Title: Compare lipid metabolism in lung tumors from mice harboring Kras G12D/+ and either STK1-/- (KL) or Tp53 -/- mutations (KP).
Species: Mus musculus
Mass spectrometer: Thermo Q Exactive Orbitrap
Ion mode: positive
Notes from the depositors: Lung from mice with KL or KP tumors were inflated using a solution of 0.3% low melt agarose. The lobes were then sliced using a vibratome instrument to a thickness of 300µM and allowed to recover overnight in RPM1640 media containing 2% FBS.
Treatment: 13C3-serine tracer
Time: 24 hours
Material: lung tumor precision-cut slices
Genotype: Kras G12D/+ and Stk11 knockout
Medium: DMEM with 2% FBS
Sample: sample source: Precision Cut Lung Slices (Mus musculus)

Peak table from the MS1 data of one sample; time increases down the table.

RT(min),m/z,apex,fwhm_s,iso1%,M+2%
14.56,653.549,4.9e6,12,42,-
14.56,843.732,3.1e6,9,78,-
14.56,815.554,7.4e5,12,-,-
14.56,966.885,5.8e5,34,-,-
14.57,828.648,6.7e6,7,-,-
14.57,673.630,2.6e6,6,-,-
14.57,613.556,1.6e6,8,50,-
14.57,954.848,1.2e6,25,-,-
14.57,790.635,9.9e5,6,-,-
14.57,699.592,6.5e5,9,-,-
14.58,855.668,1.5e6,7,36,-
14.59,672.626,4.5e6,6,-,-
14.59,829.652,3.7e6,8,43,10
14.59,674.633,2.2e6,6,38,-
14.59,733.538,1.9e6,5,44,-
14.59,851.697,1.2e6,8,56,-
14.60,996.802,4.2e6,18,71,-
14.60,716.619,3.1e6,10,52,17
14.60,917.680,9.3e5,6,-,-
14.61,694.671,5.9e5,6,-,-
14.62,629.551,6.9e6,6,42,-
14.62,655.567,6.8e6,13,37,-
14.62,677.548,3.2e6,5,43,12
14.62,658.611,1.4e6,6,49,-
14.62,846.736,1.1e6,14,-,-
14.63,916.677,1.8e6,8,-,-
14.63,826.634,1.5e6,12,62,-
14.63,878.664,1.1e6,9,68,35
14.63,947.880,8.6e5,18,72,-
14.63,1010.912,7.7e5,42,-,-
14.64,916.740,7.6e5,22,-,-
14.64,994.769,5.8e5,7,44,-
14.66,845.735,2.6e6,19,-,-
14.66,920.753,1.2e6,15,56,-
14.67,645.637,1.3e6,7,-,-
14.67,788.544,9.4e5,38,-,-
14.67,810.792,8.2e5,19,-,-
14.67,919.716,7.9e5,12,-,-
14.67,1398.953,6.0e5,9,-,-
14.69,921.714,5.2e6,11,32,-
14.69,662.645,4.0e6,6,51,17
14.69,607.567,1.0e6,10,-,-
14.69,893.681,6.9e5,6,-,-
14.69,573.488,6.6e5,10,38,-
14.70,644.634,3.1e6,6,-,-
14.70,666.603,2.4e6,13,45,-
14.70,622.577,1.1e6,8,50,-
14.70,778.729,9.9e5,15,-,-
14.70,919.748,6.4e5,21,-,-
14.70,589.555,6.4e5,15,-,-
14.70,953.758,6.6e5,31,-,-
14.70,740.619,6.5e5,6,-,-
14.71,901.795,3.2e6,17,-,-
14.71,1503.409,9.0e5,16,74,-
14.71,1414.976,8.3e5,8,98,65
14.71,905.747,8.0e5,10,-,-
14.71,1397.950,6.3e5,9,-,-
14.72,936.793,6.1e5,10,-,-
14.73,959.884,2.9e6,44,-,-
14.74,754.598,1.9e6,7,-,-
14.74,886.858,8.1e5,13,-,-
14.74,857.701,6.5e5,12,-,-
14.75,1499.412,2.2e6,13,106,105
14.75,658.585,8.3e5,11,-,-
14.75,832.679,7.0e5,8,-,-
14.75,686.572,6.3e5,6,-,-
14.76,958.880,4.2e6,42,-,-
14.76,865.780,1.4e6,19,80,-
14.76,904.775,1.2e6,16,75,-
14.76,816.650,5.9e5,10,82,-
14.77,755.602,1.1e6,6,-,-
14.77,843.683,7.2e6,19,-,-
14.77,837.773,1.4e6,7,-,-
14.78,852.744,6.4e6,15,63,20
14.78,1498.411,1.4e6,15,-,-
14.78,863.781,1.2e6,15,-,-
14.78,894.812,1.2e6,13,-,-
14.78,876.783,6.1e5,6,-,-
14.79,806.570,1.8e6,77,-,-
14.79,812.674,1.3e6,3,-,-
14.79,742.635,1.2e6,7,65,-
14.79,787.605,7.3e5,7,-,-
14.79,679.564,7.3e5,4,-,-
14.79,811.605,7.1e5,21,-,-
14.79,834.599,6.0e5,23,-,-
14.80,852.765,4.6e6,19,60,-
14.80,677.663,3.4e6,7,-,-
14.80,821.726,1.7e6,11,-,-
14.80,920.772,1.0e6,2,-,-
14.80,789.620,6.4e5,13,-,-
14.81,1632.432,4.9e6,14,107,74
14.81,676.660,4.4e6,6,-,-
14.81,1709.460,9.6e5,17,-,-
14.81,865.726,8.2e5,13,-,-
14.81,945.756,7.6e5,16,-,-
14.81,905.747,6.5e5,4,-,-
14.82,678.667,4.6e6,7,33,12
14.82,828.683,1.2e6,7,58,-
14.82,941.742,9.2e5,10,-,-
14.82,620.634,7.5e5,4,-,-
